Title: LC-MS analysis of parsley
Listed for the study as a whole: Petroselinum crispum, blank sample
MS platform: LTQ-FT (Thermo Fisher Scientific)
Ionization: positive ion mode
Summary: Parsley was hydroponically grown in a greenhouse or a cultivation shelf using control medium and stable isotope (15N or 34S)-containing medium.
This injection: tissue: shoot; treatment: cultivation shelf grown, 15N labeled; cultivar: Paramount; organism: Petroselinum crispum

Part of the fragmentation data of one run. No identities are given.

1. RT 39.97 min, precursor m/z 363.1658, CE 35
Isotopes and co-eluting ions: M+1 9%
++++ (above 60% of base peak): 345.132
+++ (25-60%): 183.010
++ (5-25%): 200.996	317.235	327.283
+ (below 5%): 155.104	165.045	273.160	281.891	299.023	335.279	343.338	345.917	354.335

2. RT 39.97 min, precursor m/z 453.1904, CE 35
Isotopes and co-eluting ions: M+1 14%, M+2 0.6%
++++ (above 60% of base peak): 289.226
+++ (25-60%): 271.206
++ (5-25%): 145.065	409.349
+ (below 5%): 253.160	305.120	307.267	363.141	391.377	435.355

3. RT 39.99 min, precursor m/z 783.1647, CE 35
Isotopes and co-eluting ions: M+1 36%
++++ (above 60% of base peak): 535.155
++ (5-25%): 287.150	517.313
+ (below 5%): 329.314	449.302	559.273	577.138	747.180	765.242

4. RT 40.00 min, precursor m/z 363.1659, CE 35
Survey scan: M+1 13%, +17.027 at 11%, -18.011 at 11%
++++ (above 60% of base peak): 345.113
++ (5-25%): 183.029	200.921	327.160
+ (below 5%): 154.979	165.033	289.090	299.201	317.223	335.275

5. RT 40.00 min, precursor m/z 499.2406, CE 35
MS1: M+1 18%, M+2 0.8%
++++ (above 60% of base peak): 455.339	481.344
+++ (25-60%): 337.259
++ (5-25%): 173.179	182.883	214.966	303.311	319.363	323.352	375.065	411.307	437.060	439.111	453.314	454.430	462.475	463.477	482.196

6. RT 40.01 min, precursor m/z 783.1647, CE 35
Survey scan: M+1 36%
++++ (above 60% of base peak): 536.136
+++ (25-60%): 535.179
++ (5-25%): 287.108	288.138	518.273	537.115	578.158	766.165
+ (below 5%): 329.187	330.100	517.287	519.255	559.180	560.206	577.164	579.207	748.153	767.288

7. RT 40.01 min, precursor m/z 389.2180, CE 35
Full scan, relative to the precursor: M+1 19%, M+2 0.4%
++++ (above 60% of base peak): 210.085
+++ (25-60%): 209.115
++ (5-25%): 149.069	173.915	183.120	192.147	215.204	226.924	228.069	284.064	327.233	337.101	345.186	354.173	358.379	371.903	372.995	381.316

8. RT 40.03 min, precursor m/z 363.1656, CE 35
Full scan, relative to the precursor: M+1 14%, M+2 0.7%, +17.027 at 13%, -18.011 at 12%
++++ (above 60% of base peak): 345.206
+++ (25-60%): 183.018
++ (5-25%): 200.913
+ (below 5%): 137.123	155.000	165.083	317.233	327.234	335.260

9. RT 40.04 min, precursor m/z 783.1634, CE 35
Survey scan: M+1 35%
++++ (above 60% of base peak): 536.147
+++ (25-60%): 535.178
++ (5-25%): 287.106	288.111	329.188	518.273	537.172	578.224	766.156
+ (below 5%): 289.189	330.213	396.208	517.206	559.170	560.258	626.230	748.160	767.173

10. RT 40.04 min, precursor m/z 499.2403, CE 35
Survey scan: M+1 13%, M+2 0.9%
++++ (above 60% of base peak): 481.266
+++ (25-60%): 455.224
++ (5-25%): 160.897	215.090	255.190	315.310	333.119	337.270	348.937	363.208	368.960	383.037	389.168	428.656	433.944	445.501	463.178	482.591

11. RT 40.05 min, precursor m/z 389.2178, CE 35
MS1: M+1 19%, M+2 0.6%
++++ (above 60% of base peak): 209.197	210.192
+++ (25-60%): 227.030	372.063
++ (5-25%): 183.020	191.125	192.094	210.985	228.090	284.094	312.229	313.128	324.233	329.715	345.385	360.851	363.060	381.950

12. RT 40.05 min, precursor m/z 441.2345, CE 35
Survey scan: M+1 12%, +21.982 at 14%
++++ (above 60% of base peak): 423.251
+++ (25-60%): 427.249
++ (5-25%): 227.183	248.799	269.247	285.178	286.239	287.272	309.187	319.237	329.058	367.720	368.430	369.082	382.459	395.342	397.330	424.097

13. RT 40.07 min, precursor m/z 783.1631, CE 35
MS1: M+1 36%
++++ (above 60% of base peak): 536.149
+++ (25-60%): 287.127	535.247
++ (5-25%): 288.111	518.205	537.214	578.193	766.202
+ (below 5%): 289.184	329.167	330.230	517.162	519.217	559.255	560.273	577.339	748.133	767.313

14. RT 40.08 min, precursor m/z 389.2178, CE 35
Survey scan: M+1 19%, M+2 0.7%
++++ (above 60% of base peak): 210.120
+++ (25-60%): 209.034	228.016	345.219
++ (5-25%): 148.932	183.051	191.173	192.106	227.092	284.203	301.122	337.036	347.262	358.260	367.331	372.050
+ (below 5%): 161.202	263.221

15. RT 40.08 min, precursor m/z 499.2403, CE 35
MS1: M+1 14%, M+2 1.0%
++++ (above 60% of base peak): 481.199
+++ (25-60%): 323.228
++ (5-25%): 189.173	247.128	289.210	297.179	317.369	337.250	343.130	349.268	409.484	434.415	439.025	454.520	455.388	457.007	461.757	463.314

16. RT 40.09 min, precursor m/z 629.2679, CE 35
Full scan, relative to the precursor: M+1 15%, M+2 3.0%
++++ (above 60% of base peak): 435.229	610.667	611.339
+++ (25-60%): 453.204	465.117	467.164	483.138	585.430	592.927
++ (5-25%): 317.326	345.119	428.759	449.436	497.486	499.345	552.214	575.776	620.260

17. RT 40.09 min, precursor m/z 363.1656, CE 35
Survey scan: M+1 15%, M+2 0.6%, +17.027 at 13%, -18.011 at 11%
++++ (above 60% of base peak): 346.181
++ (5-25%): 182.947	183.970	201.019	201.963	328.321	345.119
+ (below 5%): 138.083	154.986	165.118	165.965	217.071	260.002	274.289	317.332	319.986	327.251	335.269

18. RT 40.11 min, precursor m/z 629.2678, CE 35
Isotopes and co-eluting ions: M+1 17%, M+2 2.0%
++++ (above 60% of base peak): 453.008	610.476	611.306
+++ (25-60%): 435.196	465.015
++ (5-25%): 201.059	305.061	331.189	335.374	466.526	483.244	529.423	582.534	585.239	592.322	593.099	606.558	619.531

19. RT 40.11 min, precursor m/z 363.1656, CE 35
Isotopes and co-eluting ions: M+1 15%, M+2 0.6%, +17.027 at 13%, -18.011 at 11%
++++ (above 60% of base peak): 346.200
++ (5-25%): 183.001	183.925	200.990	201.869	328.206	345.373
+ (below 5%): 137.088	155.123	182.197	265.127	282.938	310.377	318.262	323.088	332.868	341.282	355.012

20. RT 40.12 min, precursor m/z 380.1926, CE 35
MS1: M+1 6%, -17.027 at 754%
++++ (above 60% of base peak): 362.232	362.998
+++ (25-60%): 366.962	371.150
++ (5-25%): 159.000	197.041	248.145	258.266	290.205	299.266	304.354	313.263	318.015	320.050	334.108	335.321	347.990	357.423

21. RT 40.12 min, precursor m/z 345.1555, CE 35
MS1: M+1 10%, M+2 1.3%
++++ (above 60% of base peak): 327.123
+++ (25-60%): 164.997	183.005
++ (5-25%): 109.005	137.070	155.035	205.022	299.154	309.219
+ (below 5%): 121.021	126.966	145.048	200.919	223.042	273.147	291.261	301.244

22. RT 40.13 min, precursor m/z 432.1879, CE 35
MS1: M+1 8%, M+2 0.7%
++++ (above 60% of base peak): 379.053	413.340	414.238
+++ (25-60%): 148.980	258.732	301.271	361.362	387.229
++ (5-25%): 154.087	182.858	194.907	211.134	219.242	251.137	268.086	304.805	327.372	391.455

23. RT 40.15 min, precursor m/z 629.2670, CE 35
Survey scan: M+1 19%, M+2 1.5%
++++ (above 60% of base peak): 435.202	452.980	465.120	483.022	610.316	611.284
+++ (25-60%): 592.322	593.374
++ (5-25%): 306.995	446.860	464.322	467.267	497.460	507.346	585.403	601.548	616.668	619.975

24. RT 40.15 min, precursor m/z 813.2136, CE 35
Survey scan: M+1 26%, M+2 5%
++++ (above 60% of base peak): 271.066	433.176	681.167
++ (5-25%): 519.229	565.275	595.203	637.221	651.222	727.234	781.501
+ (below 5%): 475.211	663.233	763.269	769.363	780.510	794.407	795.393

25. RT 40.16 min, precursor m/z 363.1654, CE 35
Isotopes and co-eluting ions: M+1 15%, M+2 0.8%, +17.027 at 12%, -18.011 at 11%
++++ (above 60% of base peak): 346.191
+++ (25-60%): 345.345
++ (5-25%): 183.000	184.019	200.992	201.806	328.171	355.284
+ (below 5%): 148.885	166.013	219.240	231.194	237.150	285.138	288.313	307.109	320.233	354.678

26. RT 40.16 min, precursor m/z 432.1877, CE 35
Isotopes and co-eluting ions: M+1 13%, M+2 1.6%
++++ (above 60% of base peak): 361.059	413.244	414.294
+++ (25-60%): 149.049	379.093	397.216	415.180
++ (5-25%): 229.261	248.987	251.069	251.732	269.212	277.281	321.913	344.341	395.201	396.287	401.801

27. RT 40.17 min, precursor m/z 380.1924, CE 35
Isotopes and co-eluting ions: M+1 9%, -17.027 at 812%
++++ (above 60% of base peak): 364.311
+++ (25-60%): 127.095	228.994	257.073	272.961	299.372	306.236	330.868	336.234	352.245	361.283	363.180	366.770	370.838
++ (5-25%): 144.997	239.066	322.915	350.997

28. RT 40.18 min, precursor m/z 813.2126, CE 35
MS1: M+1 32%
++++ (above 60% of base peak): 271.097	433.209	681.196
++ (5-25%): 519.148	565.191	595.158	637.169	651.223	727.147	781.457
+ (below 5%): 475.317	663.252	769.296	780.315	795.303

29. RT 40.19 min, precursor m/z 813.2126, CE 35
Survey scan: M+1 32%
++++ (above 60% of base peak): 271.101	433.182	681.212
++ (5-25%): 272.210	434.196	519.192	565.195	595.151	637.208	651.198	682.252	727.122	781.364
+ (below 5%): 520.235	663.180	728.144	769.249	795.235

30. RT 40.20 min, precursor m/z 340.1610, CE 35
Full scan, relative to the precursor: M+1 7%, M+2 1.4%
++++ (above 60% of base peak): 304.902
+++ (25-60%): 230.996
++ (5-25%): 249.037	287.048
+ (below 5%): 104.941	126.963	177.114	248.229	266.122	321.165	322.280

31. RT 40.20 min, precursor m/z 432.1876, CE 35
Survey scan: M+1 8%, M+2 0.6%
++++ (above 60% of base peak): 413.256
+++ (25-60%): 378.958	386.002	414.163	422.890
++ (5-25%): 148.951	269.116	270.120	283.323	284.149	360.234	360.969	387.292	388.099	396.237	409.158	418.258	420.390

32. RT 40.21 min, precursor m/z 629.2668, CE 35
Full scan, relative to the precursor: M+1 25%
++++ (above 60% of base peak): 454.045	611.586	612.325
+++ (25-60%): 420.268	466.260	484.102	497.557	500.517	562.876	576.593	608.078	614.157
++ (5-25%): 449.948	465.082	486.009	572.889	585.931	622.297

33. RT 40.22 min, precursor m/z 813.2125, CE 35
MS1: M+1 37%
++++ (above 60% of base peak): 271.088	433.260	681.211
++ (5-25%): 519.250	565.292	595.234	637.296	651.292	727.144	781.411
+ (below 5%): 475.232	501.291	663.265	763.399	769.140	780.511	795.278

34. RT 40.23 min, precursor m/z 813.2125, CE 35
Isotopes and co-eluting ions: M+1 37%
++++ (above 60% of base peak): 433.172	681.229
+++ (25-60%): 271.093
++ (5-25%): 434.288	519.192	565.189	595.191	637.226	651.184	682.220	727.107	781.498
+ (below 5%): 272.217	638.249	663.199	728.195	769.162	795.181

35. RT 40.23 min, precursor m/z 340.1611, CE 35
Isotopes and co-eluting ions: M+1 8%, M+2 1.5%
++++ (above 60% of base peak): 304.872
++ (5-25%): 231.104	248.949	287.058
+ (below 5%): 104.947	126.968	177.088	266.124	321.177	322.148

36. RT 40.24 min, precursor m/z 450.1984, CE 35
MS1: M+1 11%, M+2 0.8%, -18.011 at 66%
++++ (above 60% of base peak): 163.043	181.058	294.972	300.715
+++ (25-60%): 217.026	235.270	258.885	271.091	432.441
++ (5-25%): 139.060	205.138	223.017	253.293	341.419	384.092	409.842	414.024	433.306

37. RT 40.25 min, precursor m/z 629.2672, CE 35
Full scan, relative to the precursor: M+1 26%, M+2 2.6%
++++ (above 60% of base peak): 436.187	453.757	611.718	612.363
+++ (25-60%): 387.264	452.792	454.432	468.402	469.241	484.046	583.397
++ (5-25%): 290.282	305.905	323.282	565.400	570.520	602.950	613.140

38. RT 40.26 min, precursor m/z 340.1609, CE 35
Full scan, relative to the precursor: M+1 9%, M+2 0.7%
++++ (above 60% of base peak): 305.041
+++ (25-60%): 231.030
++ (5-25%): 248.877	287.128
+ (below 5%): 104.910	126.979	266.142	321.160

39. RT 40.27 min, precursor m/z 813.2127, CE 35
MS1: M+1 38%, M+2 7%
++++ (above 60% of base peak): 271.123	433.195	681.187
++ (5-25%): 434.245	519.250	565.168	595.174	637.160	651.202	682.257	727.170
+ (below 5%): 272.185	317.224	475.164	663.302	769.126	781.458	795.226

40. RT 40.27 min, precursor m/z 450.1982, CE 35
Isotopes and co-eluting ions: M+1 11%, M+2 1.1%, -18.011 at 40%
++++ (above 60% of base peak): 163.032	180.977	270.926	300.855
+++ (25-60%): 205.086	217.056	252.904	295.161	432.395
++ (5-25%): 135.032	139.037	229.153	235.093	258.826	264.965	283.204	342.826	433.016

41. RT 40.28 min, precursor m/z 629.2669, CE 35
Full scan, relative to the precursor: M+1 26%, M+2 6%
++++ (above 60% of base peak): 612.250
+++ (25-60%): 451.431	453.509	586.400	594.400
++ (5-25%): 349.398	384.454	387.451	388.955	454.381	462.503	468.188	524.249	556.258	562.955	564.050	576.417	603.369

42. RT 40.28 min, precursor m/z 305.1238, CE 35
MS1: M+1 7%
++++ (above 60% of base peak): 287.180
+++ (25-60%): 202.981
++ (5-25%): 161.033	167.099	185.096	221.089	231.021	240.959	245.149	251.217	259.083	263.100	269.181	275.238
+ (below 5%): 88.882	142.984	233.176	274.269

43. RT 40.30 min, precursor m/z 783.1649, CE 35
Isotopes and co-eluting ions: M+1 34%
++++ (above 60% of base peak): 535.165
+++ (25-60%): 287.090
++ (5-25%): 329.208	517.175
+ (below 5%): 311.211	395.237	449.158	499.217	559.100	577.108	747.134	765.081

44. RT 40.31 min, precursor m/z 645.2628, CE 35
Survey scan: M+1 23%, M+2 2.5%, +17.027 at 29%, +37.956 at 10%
++++ (above 60% of base peak): 627.477
+++ (25-60%): 553.001	559.162	626.384
++ (5-25%): 397.122	409.069	429.155	465.451	479.298	480.440	523.378	571.166	585.287	599.011	601.213	609.230	612.794	636.380

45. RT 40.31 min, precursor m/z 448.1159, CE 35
++++ (above 60% of base peak): 163.038	180.961	270.882	295.064	300.966
+++ (25-60%): 205.040	217.051	235.031	258.765	432.459
++ (5-25%): 135.039	138.875	223.086	241.012	247.253	252.894	264.923	300.366

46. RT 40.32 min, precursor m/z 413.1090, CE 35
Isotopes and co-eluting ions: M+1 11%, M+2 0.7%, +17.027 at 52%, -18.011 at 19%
++++ (above 60% of base peak): 395.356
+++ (25-60%): 205.181	377.355	394.334
++ (5-25%): 146.899	226.062	245.228	251.033	269.185	287.208	300.034	301.140	308.300	323.036	332.395	363.841	369.197	383.218

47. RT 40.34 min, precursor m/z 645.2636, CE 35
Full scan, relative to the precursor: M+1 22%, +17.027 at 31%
++++ (above 60% of base peak): 627.323
+++ (25-60%): 601.516
++ (5-25%): 317.166	338.964	379.400	397.334	481.231	483.130	559.110	570.892	586.547	591.257	599.336	609.604	613.229	614.061	615.578	633.860

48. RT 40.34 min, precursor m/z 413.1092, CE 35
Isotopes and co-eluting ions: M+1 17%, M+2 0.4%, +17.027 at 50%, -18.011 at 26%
++++ (above 60% of base peak): 369.260	394.136	395.414
+++ (25-60%): 249.122	287.045	359.141
++ (5-25%): 147.887	163.029	205.204	229.138	239.254	245.045	252.263	270.071	286.123	340.235	343.012	377.103

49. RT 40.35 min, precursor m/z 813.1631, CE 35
++++ (above 60% of base peak): 271.082	433.195	565.175	681.183
++ (5-25%): 317.206	359.188	519.255	547.153	595.187	607.141	637.242	651.278	727.145	795.315
+ (below 5%): 589.216	663.286	769.164	777.116

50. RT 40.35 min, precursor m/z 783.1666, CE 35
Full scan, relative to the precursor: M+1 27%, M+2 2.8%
++++ (above 60% of base peak): 535.214
+++ (25-60%): 287.180
++ (5-25%): 329.146	517.191	765.250
+ (below 5%): 311.183	353.301	395.313	449.227	559.265	577.003	747.266

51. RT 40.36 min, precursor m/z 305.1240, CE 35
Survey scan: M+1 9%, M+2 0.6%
++++ (above 60% of base peak): 202.998	287.089
+++ (25-60%): 185.159	245.152	263.157
++ (5-25%): 146.907	160.985	167.079	177.231	188.931	220.954	231.022	259.771	261.225	269.241	273.110	274.158	277.061

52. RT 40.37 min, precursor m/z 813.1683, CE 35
++++ (above 60% of base peak): 565.162
+++ (25-60%): 271.096	433.164	681.185
++ (5-25%): 317.123	359.208	519.252	547.231	595.158	607.190	727.133	795.186
+ (below 5%): 479.092	589.185	637.179	651.251	663.123	777.229

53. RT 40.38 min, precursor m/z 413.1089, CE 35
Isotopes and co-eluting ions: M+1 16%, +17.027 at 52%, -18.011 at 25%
++++ (above 60% of base peak): 369.196	395.398
++ (5-25%): 162.991	165.018	203.104	237.130	249.122	267.126	272.120	291.144	301.130	323.278	325.399	327.194	367.354	385.303	396.277	398.377

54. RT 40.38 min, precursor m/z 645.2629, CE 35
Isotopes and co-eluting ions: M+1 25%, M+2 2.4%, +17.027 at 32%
++++ (above 60% of base peak): 627.391
+++ (25-60%): 552.982	559.161	601.306	609.254
++ (5-25%): 446.242	465.511	482.178	483.469	498.237	527.855	543.381	546.997	579.634	587.384	617.440	629.421	634.943

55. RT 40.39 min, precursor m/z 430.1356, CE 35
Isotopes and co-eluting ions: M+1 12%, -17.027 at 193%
++++ (above 60% of base peak): 395.080	412.861
++ (5-25%): 267.012	377.205	385.261	386.044	411.327	420.737
+ (below 5%): 164.971	248.920	268.279	273.102	299.231	342.367	369.289	371.341	381.262	393.674

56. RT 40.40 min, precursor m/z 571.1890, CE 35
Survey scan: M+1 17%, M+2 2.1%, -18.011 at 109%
++++ (above 60% of base peak): 527.324	552.512	553.294
+++ (25-60%): 323.163	327.245	439.364	534.990	539.280
++ (5-25%): 335.358	407.093	423.408	449.271	490.662	492.291	492.957	511.486	541.268	561.295

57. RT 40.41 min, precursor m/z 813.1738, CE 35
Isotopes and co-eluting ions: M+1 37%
++++ (above 60% of base peak): 565.151
+++ (25-60%): 433.264	681.180
++ (5-25%): 271.105	317.136	359.195	547.198	607.168	795.082
+ (below 5%): 479.191	519.233	529.181	589.131	595.097	637.135	651.257	727.208	777.253

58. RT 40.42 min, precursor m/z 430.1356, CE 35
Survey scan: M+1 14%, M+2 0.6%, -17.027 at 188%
++++ (above 60% of base peak): 395.117	412.845
++ (5-25%): 175.111	267.131	369.288	377.230	385.254	394.434	411.341
+ (below 5%): 146.977	171.140	177.943	331.385	371.195	375.211	391.401	399.235	416.079

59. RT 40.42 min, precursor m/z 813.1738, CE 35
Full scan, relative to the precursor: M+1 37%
++++ (above 60% of base peak): 565.198
++ (5-25%): 271.157	317.181	433.214	547.273	607.105	681.148	795.149
+ (below 5%): 359.220	479.240	519.282	589.248	595.230	637.264	651.173	727.282	777.259

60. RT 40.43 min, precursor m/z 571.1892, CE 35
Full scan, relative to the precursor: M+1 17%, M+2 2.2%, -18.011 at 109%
++++ (above 60% of base peak): 553.327
+++ (25-60%): 323.342	527.344	552.540
++ (5-25%): 291.260	394.764	409.269	418.741	443.233	449.428	489.385	499.582	533.905	535.260	538.425	539.334	548.851	558.754

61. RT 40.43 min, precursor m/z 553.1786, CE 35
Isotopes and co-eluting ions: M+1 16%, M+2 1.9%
++++ (above 60% of base peak): 535.190
+++ (25-60%): 346.337	377.172	493.373	534.494
++ (5-25%): 326.950	345.298	347.140	391.452	403.685	404.810	461.319	463.206	477.336	492.261	505.251	517.274	523.085

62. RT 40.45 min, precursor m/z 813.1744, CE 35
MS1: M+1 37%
++++ (above 60% of base peak): 565.157
++ (5-25%): 271.110	317.161	359.266	433.263	547.203	607.175	681.173	795.255
+ (below 5%): 425.241	479.167	519.177	589.260	595.156	637.201	651.248	727.113	777.247

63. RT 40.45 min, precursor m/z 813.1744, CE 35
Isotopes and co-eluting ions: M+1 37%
++++ (above 60% of base peak): 565.163
++ (5-25%): 271.145	317.232	433.185	547.214	607.186	681.172	795.124
+ (below 5%): 359.198	425.276	479.275	529.238	589.231	651.188	655.253	727.134	777.204

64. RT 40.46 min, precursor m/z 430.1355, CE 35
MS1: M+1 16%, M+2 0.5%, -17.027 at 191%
++++ (above 60% of base peak): 395.122	412.772
+++ (25-60%): 411.316
++ (5-25%): 267.166	359.135	377.171	385.303	420.266
+ (below 5%): 129.052	245.206	305.959	307.276	332.995	349.305	354.167	367.215	386.321	393.239

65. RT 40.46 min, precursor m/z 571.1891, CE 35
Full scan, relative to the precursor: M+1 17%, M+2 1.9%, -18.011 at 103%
++++ (above 60% of base peak): 323.208	527.338	553.209
+++ (25-60%): 231.210	291.285	449.365	552.356
++ (5-25%): 201.055	225.168	249.079	347.178	383.272	409.215	439.330	479.129	496.220	525.514	526.702

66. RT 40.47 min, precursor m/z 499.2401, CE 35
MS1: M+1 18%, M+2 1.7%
++++ (above 60% of base peak): 455.332	481.342
+++ (25-60%): 321.023	338.938
++ (5-25%): 161.116	231.935	245.182	254.233	290.286	291.290	327.163	328.258	333.131	337.200	349.413	439.408	453.252	469.372

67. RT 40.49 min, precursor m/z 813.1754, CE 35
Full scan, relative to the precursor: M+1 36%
++++ (above 60% of base peak): 565.149
++ (5-25%): 271.190	317.209	359.274	433.161	547.159	607.222	681.235	795.104
+ (below 5%): 425.316	479.129	519.247	529.223	589.177	595.139	651.228	727.218	777.217

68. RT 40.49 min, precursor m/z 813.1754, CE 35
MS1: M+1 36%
++++ (above 60% of base peak): 565.158
++ (5-25%): 317.146	433.279	547.187	607.164	681.212	795.195
+ (below 5%): 271.116	302.174	359.253	479.270	529.171	589.257	727.129	777.169

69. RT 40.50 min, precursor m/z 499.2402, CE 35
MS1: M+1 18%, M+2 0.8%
++++ (above 60% of base peak): 455.349
+++ (25-60%): 291.161	338.827	481.388
++ (5-25%): 143.016	273.112	289.154	290.195	319.126	321.061	333.229	335.408	337.222	357.018	453.355	454.338	463.340	467.416

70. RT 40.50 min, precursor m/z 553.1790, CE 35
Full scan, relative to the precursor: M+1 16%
++++ (above 60% of base peak): 535.332
+++ (25-60%): 377.239	493.297	523.203	534.337
++ (5-25%): 229.078	303.163	316.840	346.311	376.447	403.254	423.173	439.047	461.177	467.370	499.053	509.278	517.009

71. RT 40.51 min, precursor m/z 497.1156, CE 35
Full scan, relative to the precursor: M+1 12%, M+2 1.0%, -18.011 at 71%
++++ (above 60% of base peak): 453.167
+++ (25-60%): 271.085	289.107
++ (5-25%): 253.175	315.121	333.252	479.270
+ (below 5%): 144.979	187.108	193.101	235.115	461.245

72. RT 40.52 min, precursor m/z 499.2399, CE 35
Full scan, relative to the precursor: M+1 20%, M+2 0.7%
++++ (above 60% of base peak): 455.253
+++ (25-60%): 160.947	291.292	334.215	335.267	338.959	481.341
++ (5-25%): 254.276	255.178	289.242	319.331	321.181	323.017	333.332	337.172	453.389	454.232	463.329

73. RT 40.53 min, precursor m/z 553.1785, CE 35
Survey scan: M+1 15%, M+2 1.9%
++++ (above 60% of base peak): 535.437
+++ (25-60%): 346.344	377.263	493.323	517.229	523.205	534.802	544.015
++ (5-25%): 227.025	289.207	345.391	381.306	392.914	433.826	442.851	461.163	509.700	537.224

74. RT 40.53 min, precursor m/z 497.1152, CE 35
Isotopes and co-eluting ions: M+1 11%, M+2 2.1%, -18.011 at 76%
++++ (above 60% of base peak): 453.236
+++ (25-60%): 271.196	289.203
++ (5-25%): 253.177	315.207	333.187	479.083
+ (below 5%): 187.149	188.969	205.086	235.178	461.209
